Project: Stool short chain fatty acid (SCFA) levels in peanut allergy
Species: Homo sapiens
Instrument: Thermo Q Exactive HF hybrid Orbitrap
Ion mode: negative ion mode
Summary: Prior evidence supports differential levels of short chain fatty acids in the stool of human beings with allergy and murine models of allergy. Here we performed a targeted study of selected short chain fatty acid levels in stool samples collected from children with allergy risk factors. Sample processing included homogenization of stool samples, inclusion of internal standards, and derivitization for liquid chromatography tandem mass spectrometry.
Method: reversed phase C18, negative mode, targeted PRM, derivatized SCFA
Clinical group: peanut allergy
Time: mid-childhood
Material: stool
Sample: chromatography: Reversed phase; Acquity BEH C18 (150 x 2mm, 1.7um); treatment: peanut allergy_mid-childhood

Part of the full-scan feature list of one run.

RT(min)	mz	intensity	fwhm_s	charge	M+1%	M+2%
5.20	383.008	5.7e3	2	-	-	-
5.20	218.963	5.3e3	1	-	-	-
5.20	417.017	5.3e3	3	-	-	-
5.20	418.846	4.8e3	3	-	-	-
5.20	405.877	4.3e3	6	-	-	-
5.20	265.079	8.1e3	4	-	-	-
5.20	187.873	7.1e3	12	-	-	-
5.20	417.925	6.9e3	30	-	-	-
5.20	181.917	6.2e3	15	-	-	-
5.20	437.986	5.7e3	2	-	-	-
5.21	159.102	6.1e3	31	-	-	-
5.21	258.039	6.1e3	20	-	-	-
5.21	259.910	5.1e3	5	-	-	-
5.21	159.964	4.9e3	11	-	-	-
5.21	280.920	7.3e3	46	-	-	-
5.21	250.045	5.7e3	2	-	-	-
5.21	385.868	4.9e3	2	-	-	-
5.21	154.932	4.3e3	3	-	-	-
5.21	226.900	3.8e3	2	-	-	-
5.22	420.274	2.0e4	2	1	26	-
5.22	285.927	5.8e3	4	-	-	-
5.22	272.035	5.5e3	2	-	-	-
5.22	157.872	1.1e4	5	-	-	-
5.22	354.896	7.1e3	3	-	-	-
5.22	437.849	6.1e3	19	-	-	-
5.23	198.079	6.8e3	2	-	-	-
5.23	267.047	4.9e3	11	-	-	-
5.23	264.909	4.7e3	6	-	-	-
5.23	195.060	4.6e3	8	-	-	-
5.23	199.097	4.3e3	6	-	-	-
5.23	161.045	4.2e3	2	-	-	-
5.23	235.991	1.2e4	3	-	-	-
5.23	180.923	1.0e4	3	-	-	-
5.23	174.997	7.2e3	4	-	-	-
5.23	276.922	6.2e3	13	-	-	-
5.23	298.940	5.9e3	3	-	-	-
5.23	387.876	7.2e3	28	-	-	-
5.23	194.988	5.3e3	29	-	-	-
5.23	226.900	5.0e3	9	-	-	-
5.23	240.903	5.0e3	10	-	-	-
5.23	204.902	4.1e3	4	-	-	-
5.24	492.806	5.3e3	9	-	-	-
5.24	173.118	4.5e3	6	-	-	-
5.24	194.927	4.3e3	5	-	-	-
5.24	216.909	5.8e3	8	-	-	-
5.24	255.882	5.8e3	15	-	-	-
5.24	328.895	5.7e3	27	-	-	-
5.24	318.875	5.7e3	11	-	-	-
5.24	395.962	5.6e3	5	-	-	-
5.24	264.929	4.0e3	3	-	-	-
5.25	251.079	6.9e3	3	-	-	-
5.25	341.906	6.4e3	33	-	-	-
5.25	164.035	6.2e3	27	-	-	-
5.25	248.891	4.6e3	2	-	-	-
5.25	171.019	5.2e3	9	-	-	-
5.25	416.847	4.1e3	7	-	-	-
5.25	158.014	3.9e3	3	-	-	-
5.26	207.919	6.8e3	2	-	-	-
5.26	365.890	4.4e3	5	-	-	-
5.26	163.897	4.2e3	5	-	-	-
5.26	200.129	4.1e3	7	-	-	-
5.26	189.030	3.9e3	2	-	-	-
5.26	169.833	8.1e3	15	-	-	-
5.26	196.943	4.2e3	2	-	-	-
5.26	333.930	4.0e3	2	-	-	-
5.27	303.168	5.1e3	2	-	-	-
5.27	294.986	5.1e3	9	-	-	-
5.27	186.113	4.6e3	20	-	-	-
5.27	428.093	3.9e3	2	-	-	-
5.28	172.982	5.2e3	11	-	-	-
5.28	371.155	4.3e3	2	-	-	-
5.28	360.105	1.4e4	5	-	-	-
5.28	235.990	1.1e4	5	-	-	-
5.28	207.984	6.2e3	4	-	-	-
5.28	303.932	4.7e3	7	-	-	-
5.29	489.871	5.2e3	6	-	-	-
5.29	174.997	7.4e3	5	-	-	-
5.29	363.876	4.4e3	2	-	-	-
5.30	285.171	6.4e3	2	-	-	-
5.30	332.084	6.1e3	2	-	-	-
5.30	283.954	5.6e3	8	-	-	-
5.30	159.869	5.1e3	26	-	-	-
5.30	230.900	4.9e3	5	-	-	-
5.30	154.946	4.9e3	15	-	-	-
5.30	329.937	4.4e3	3	-	-	-
5.30	295.107	4.2e3	1	-	-	-
5.30	330.087	1.6e4	3	-	-	-
5.30	244.960	5.4e3	11	-	-	-
5.30	391.001	5.0e3	2	-	-	-
5.30	184.895	4.8e3	4	-	-	-
5.30	198.046	4.0e3	3	-	-	-
5.31	362.097	2.0e4	3	-	-	-
5.31	357.106	1.3e4	4	-	-	-
5.31	340.115	1.1e4	3	-	-	-
5.31	377.858	5.5e3	29	-	-	-
5.31	462.880	4.3e3	3	-	-	-
5.31	300.919	4.8e3	5	-	-	-
5.31	355.862	3.9e3	2	-	-	-
5.31	155.931	5.9e3	14	-	-	-
5.31	204.937	4.9e3	12	-	-	-
5.31	155.045	4.7e3	21	-	-	-
5.32	157.872	9.8e3	3	-	-	-
5.32	393.850	5.2e3	5	-	-	-
5.32	358.820	4.0e3	5	-	-	-
5.33	180.923	1.0e4	7	-	-	-
5.33	488.261	6.3e3	3	-	-	-
5.33	179.034	5.1e3	13	-	-	-
5.33	298.941	4.6e3	4	-	-	-
5.33	410.813	4.0e3	9	-	-	-
5.33	353.857	3.9e3	5	-	-	-
5.33	219.923	8.5e3	3	-	-	-
5.33	255.922	5.7e3	31	-	-	-
5.33	248.891	5.2e3	3	-	-	-
5.33	354.896	5.1e3	4	-	-	-
5.33	221.921	4.8e3	2	-	-	-
5.33	323.909	4.6e3	13	-	-	-
5.33	201.076	4.2e3	3	-	-	-
5.33	324.943	4.1e3	7	-	-	-
5.33	333.839	3.8e3	9	-	-	-
5.33	456.250	1.1e4	3	-	-	-
5.33	359.853	5.4e3	28	-	-	-
5.33	348.859	4.9e3	6	-	-	-
5.33	231.854	4.3e3	3	-	-	-
5.33	200.940	4.1e3	4	-	-	-
5.33	208.961	4.0e3	3	-	-	-
5.34	194.946	5.3e3	10	-	-	-
5.34	214.107	5.1e3	3	-	-	-
5.34	340.886	4.4e3	12	-	-	-
5.35	411.855	5.5e3	28	-	-	-
5.35	204.966	4.7e3	23	-	-	-
5.35	327.860	4.1e3	3	-	-	-
5.35	250.916	4.0e3	3	-	-	-
5.35	157.872	1.1e4	7	-	-	-
5.35	353.203	7.8e3	2	-	-	-
5.35	198.046	4.8e3	8	-	-	-
5.35	348.168	4.4e3	3	-	-	-
5.35	180.812	4.2e3	6	-	-	-
5.35	259.910	4.0e3	2	-	-	-
5.35	333.018	3.9e3	6	-	-	-
5.36	176.922	8.8e3	75	-	-	-
5.36	182.921	6.6e3	24	-	-	-
5.36	190.904	5.8e3	29	-	-	-
5.36	235.991	1.1e4	4	-	-	-
5.36	389.892	4.5e3	12	-	-	-
5.37	331.109	8.9e3	2	-	-	-
5.37	174.997	7.5e3	4	-	-	-
5.37	438.874	4.3e3	6	-	-	-
5.37	336.101	6.6e3	4	-	-	-
5.37	244.888	5.5e3	20	-	-	-
5.37	256.921	4.8e3	6	-	-	-
5.37	285.927	4.1e3	6	-	-	-
5.38	350.184	1.1e4	3	-	-	-
5.38	250.965	1.1e4	32	-	-	-
5.38	304.090	8.0e3	3	-	-	-
5.38	225.062	5.9e3	16	-	-	-
5.38	238.083	5.7e3	3	-	-	-
5.38	320.891	6.2e3	31	-	-	-
5.38	395.962	4.6e3	3	-	-	-
5.38	213.887	3.9e3	2	-	-	-
5.39	321.912	4.7e3	11	-	-	-
5.39	316.875	4.3e3	5	-	-	-
5.39	284.925	4.2e3	3	-	-	-
5.39	462.880	3.8e3	2	-	-	-
5.40	180.923	1.1e4	7	-	-	-
5.40	283.087	6.5e3	3	-	-	-
5.40	388.942	5.6e3	3	-	-	-
5.40	296.891	4.6e3	2	-	-	-
5.40	200.986	3.9e3	2	-	-	-
5.40	358.041	1.2e4	3	-	-	-
5.40	327.921	8.5e3	47	-	-	-
5.40	218.970	4.8e3	17	-	-	-
5.40	226.901	4.7e3	9	-	-	-
5.41	386.945	6.9e3	3	-	-	-
5.41	173.118	5.1e3	2	-	-	-
5.41	436.878	4.7e3	10	-	-	-
5.41	268.907	4.0e3	4	-	-	-
5.41	235.990	1.0e4	3	-	-	-
5.42	161.045	4.1e3	11	-	-	-
5.42	285.927	4.1e3	3	-	-	-
5.42	326.100	5.7e3	3	-	-	-
5.42	218.963	4.2e3	14	-	-	-
5.42	237.908	4.8e3	4	-	-	-
5.42	189.030	4.4e3	8	-	-	-
5.43	408.103	4.9e3	1	-	-	-
5.43	395.962	4.4e3	5	-	-	-
5.43	180.912	4.2e3	2	-	-	-
5.43	393.850	4.2e3	12	-	-	-
5.43	311.852	4.2e3	5	-	-	-
5.43	298.944	3.9e3	2	-	-	-
5.43	210.950	5.3e3	26	-	-	-
5.43	365.890	5.3e3	8	-	-	-
5.43	433.837	5.1e3	4	-	-	-
5.43	248.891	4.7e3	7	-	-	-
5.43	318.875	4.6e3	2	-	-	-
5.43	180.813	4.5e3	3	-	-	-
5.43	287.913	4.5e3	9	-	-	-
5.43	160.982	4.5e3	3	-	-	-
5.43	264.910	4.4e3	8	-	-	-
5.43	410.813	4.2e3	2	-	-	-
5.44	213.887	4.0e3	11	-	-	-
5.44	201.076	4.0e3	3	-	-	-
5.44	354.896	6.6e3	2	-	-	-
5.44	249.919	4.8e3	9	-	-	-
5.45	261.893	4.8e3	25	-	-	-
5.45	166.014	5.4e3	2	-	-	-
5.45	216.013	4.2e3	5	-	-	-
5.45	159.964	4.0e3	3	-	-	-
5.46	334.881	6.2e3	18	-	-	-
5.46	489.872	5.1e3	16	-	-	-
5.47	385.939	5.2e3	5	-	-	-
5.47	218.934	4.6e3	8	-	-	-
5.48	207.012	7.3e3	4	-	-	-
5.48	319.888	6.4e3	14	-	-	-
5.48	390.902	5.2e3	10	-	-	-
5.48	164.046	4.7e3	8	-	-	-
5.48	389.892	4.2e3	4	-	-	-
5.48	368.990	2.0e4	3	-	-	-
5.48	225.064	1.7e4	2	-	-	-
5.48	262.042	1.3e4	3	-	-	-
5.48	360.043	1.1e4	3	-	-	-
5.48	216.937	9.7e3	41	-	-	-
5.48	322.045	8.7e3	3	-	-	-
5.48	436.978	8.0e3	4	-	-	-
5.48	354.026	6.2e3	3	-	-	-
5.48	436.878	5.8e3	13	-	-	-
5.48	244.960	5.0e3	13	-	-	-
5.48	196.894	4.7e3	4	-	-	-
5.48	348.859	4.3e3	5	-	-	-
5.49	322.956	2.5e4	3	-	-	-
5.49	235.991	1.1e4	5	-	-	-
5.49	157.872	9.2e3	4	-	-	-
5.49	321.966	9.1e3	3	-	-	-
5.49	174.997	7.9e3	5	-	-	-
5.49	168.923	5.6e3	5	-	-	-
5.49	181.917	5.1e3	23	-	-	-
5.49	276.922	5.1e3	2	-	-	-
5.49	282.027	4.9e3	3	-	-	-
5.49	298.941	4.7e3	4	-	-	-
5.49	325.907	4.1e3	4	-	-	-
5.49	187.873	4.0e3	5	-	-	-
5.49	150.946	6.1e3	59	-	-	-
5.49	339.058	5.9e3	2	-	-	-
5.49	324.954	5.7e3	3	-	-	-
5.49	322.035	5.1e3	3	-	-	-
5.49	152.046	4.5e3	4	-	-	-
5.50	166.014	5.4e3	3	-	-	-
5.50	172.982	4.9e3	17	-	-	-
5.50	294.986	4.7e3	8	-	-	-
5.50	363.876	4.4e3	6	-	-	-
5.50	173.118	4.2e3	8	-	-	-
5.50	462.879	4.1e3	7	-	-	-
5.50	294.110	2.6e4	3	1	15	-
5.50	254.906	4.2e3	12	-	-	-
5.51	180.083	9.1e3	4	-	-	-
5.51	207.918	6.0e3	2	-	-	-
5.51	159.085	3.8e3	2	-	-	-
5.51	180.923	1.1e4	5	-	-	-
5.51	360.105	7.5e3	4	-	-	-
5.52	410.813	4.0e3	1	-	-	-
5.52	154.932	3.9e3	8	-	-	-
5.52	173.081	2.2e4	33	-	-	-
5.52	198.113	4.9e3	4	-	-	-
5.52	248.891	3.9e3	2	-	-	-
5.52	157.871	9.3e3	2	-	-	-
5.52	179.034	4.3e3	2	-	-	-
5.52	298.944	4.3e3	3	-	-	-
5.53	179.998	1.1e4	3	-	-	-
5.53	438.874	5.3e3	8	-	-	-
5.53	398.887	4.4e3	2	-	-	-
5.53	324.964	6.6e3	9	-	-	-
5.53	277.131	5.7e3	2	-	-	-
5.53	163.039	5.0e3	10	-	-	-
5.53	387.115	4.5e3	2	-	-	-
5.53	333.018	4.4e3	5	-	-	-
5.53	255.822	3.9e3	2	-	-	-
5.53	296.039	3.9e3	2	-	-	-
5.54	385.939	5.7e3	11	-	-	-
5.54	295.032	4.3e3	5	-	-	-
5.54	159.964	3.8e3	9	-	-	-
5.54	279.938	5.7e3	8	-	-	-
5.54	376.904	5.6e3	20	-	-	-
5.54	327.860	4.0e3	6	-	-	-
5.54	389.892	4.0e3	1	-	-	-
5.55	292.105	9.0e3	3	-	-	-
5.55	392.952	8.1e3	7	-	-	-
5.55	280.928	6.6e3	8	-	-	-
5.55	256.921	4.4e3	15	-	-	-
5.55	377.844	4.4e3	6	-	-	-
5.55	316.897	3.9e3	4	-	-	-
5.55	277.940	9.0e3	7	-	-	-
5.55	278.019	5.5e3	6	-	-	-
5.55	283.954	4.5e3	11	-	-	-
5.56	218.015	1.1e4	10	-	-	-
5.56	298.940	5.9e3	5	-	-	-
5.56	154.946	5.2e3	5	-	-	-
5.56	181.038	1.6e4	10	-	-	-
5.56	235.990	1.1e4	8	-	-	-
5.56	244.948	6.1e3	26	-	-	-
5.56	189.888	5.1e3	9	-	-	-
5.56	340.886	5.1e3	6	-	-	-
5.56	289.891	4.8e3	3	-	-	-
5.56	216.909	4.3e3	1	-	-	-
5.56	182.047	4.3e3	6	-	-	-
5.56	201.113	3.9e3	2	-	-	-
5.56	182.045	1.1e4	8	-	-	-
5.56	182.921	6.2e3	15	-	-	-
5.56	237.908	4.8e3	6	-	-	-
5.56	171.019	4.1e3	2	-	-	-
5.57	202.918	7.6e3	61	-	-	-
5.57	255.882	4.5e3	3	-	-	-
5.57	324.943	4.3e3	8	-	-	-
5.57	300.919	4.3e3	3	-	-	-
5.57	285.927	4.2e3	7	-	-	-
5.57	278.930	2.6e4	9	-	-	-
5.57	239.087	6.7e3	5	-	-	-
5.57	358.820	5.0e3	4	-	-	-
5.57	226.899	4.8e3	9	-	-	-
5.57	199.097	4.6e3	9	-	-	-
5.57	355.862	4.2e3	4	-	-	-
5.58	263.890	4.2e3	2	-	-	-
5.58	159.886	4.0e3	3	-	-	-
5.59	314.100	1.1e4	3	-	-	-
5.59	360.105	6.9e3	3	-	-	-
5.59	155.931	4.3e3	8	-	-	-
5.59	264.929	4.3e3	2	-	-	-
5.59	155.045	3.9e3	8	-	-	-
5.59	428.093	8.6e3	3	-	-	-
5.59	440.890	5.8e3	27	-	-	-
5.59	160.914	4.0e3	7	-	-	-
5.60	180.930	7.0e3	2	-	-	-
5.60	207.919	6.3e3	8	-	-	-
5.60	348.859	5.2e3	8	-	-	-
5.60	208.973	4.2e3	5	-	-	-
5.60	323.909	4.2e3	7	-	-	-
5.60	283.856	4.1e3	9	-	-	-
5.60	352.077	2.3e4	4	-	-	-
5.60	157.872	1.2e4	6	-	-	-
5.60	187.934	5.1e3	30	-	-	-
5.60	249.919	4.7e3	3	-	-	-
5.60	194.937	4.1e3	3	-	-	-
5.60	180.923	1.0e4	7	-	-	-
5.60	363.876	4.9e3	5	-	-	-
5.60	240.903	4.5e3	7	-	-	-
5.60	284.925	4.0e3	5	-	-	-
5.60	210.962	3.9e3	4	-	-	-
5.61	296.890	5.4e3	15	-	-	-
5.61	215.926	5.0e3	9	-	-	-
5.61	244.888	4.7e3	5	-	-	-
5.61	166.907	4.2e3	8	-	-	-
5.61	316.875	3.9e3	3	-	-	-
5.61	274.961	3.9e3	3	-	-	-
5.61	227.038	8.7e3	9	-	-	-
5.61	252.063	6.9e3	4	-	-	-
5.61	395.962	4.4e3	8	-	-	-
5.62	308.917	9.9e3	58	-	-	-
5.62	161.045	4.5e3	4	-	-	-
5.62	191.107	6.0e3	29	-	-	-
5.62	254.906	4.3e3	2	-	-	-
5.62	268.907	4.1e3	7	-	-	-
5.62	342.948	4.0e3	2	-	-	-
5.63	235.863	7.4e3	3	-	-	-
5.63	267.047	6.3e3	17	-	-	-
5.63	189.921	5.0e3	8	-	-	-
5.63	168.923	4.5e3	6	-	-	-
5.63	336.891	3.9e3	5	-	-	-
5.64	174.997	7.7e3	8	-	-	-
5.64	181.016	6.0e3	8	-	-	-
5.64	375.143	5.6e3	2	-	-	-
5.64	329.137	5.6e3	2	-	-	-
5.64	258.039	4.4e3	9	-	-	-
5.64	201.906	7.3e3	56	-	-	-
5.64	468.897	6.2e3	22	-	-	-
5.65	255.882	4.3e3	3	-	-	-
5.66	492.806	4.3e3	11	-	-	-
5.66	319.888	4.2e3	5	-	-	-
5.66	197.026	2.2e4	1	-	-	-
5.66	346.116	1.9e4	3	-	-	-
5.66	271.065	1.0e4	10	-	-	-
5.66	316.875	5.5e3	2	-	-	-
5.66	239.129	5.0e3	7	-	-	-
5.66	294.985	4.4e3	10	-	-	-
5.67	356.888	4.1e3	3	-	-	-
5.68	324.095	8.1e3	3	-	-	-
5.68	218.970	5.9e3	7	-	-	-
5.68	295.882	5.1e3	5	-	-	-
5.68	235.990	9.4e3	4	-	-	-
5.68	174.997	6.5e3	4	-	-	-
5.68	437.849	5.8e3	11	-	-	-
5.68	289.890	5.1e3	3	-	-	-
5.68	377.844	5.1e3	4	-	-	-
5.69	402.899	5.8e3	7	-	-	-
5.69	213.982	5.1e3	3	-	-	-
5.69	157.086	6.0e3	33	-	-	-
5.69	191.928	5.5e3	33	-	-	-
5.69	189.888	3.9e3	2	-	-	-
5.70	154.932	5.0e3	10	-	-	-
5.70	154.069	2.3e4	2	-	-	-
5.70	185.006	7.1e3	40	-	-	-
5.70	193.926	5.9e3	6	-	-	-
5.71	199.076	2.2e4	2	-	-	-
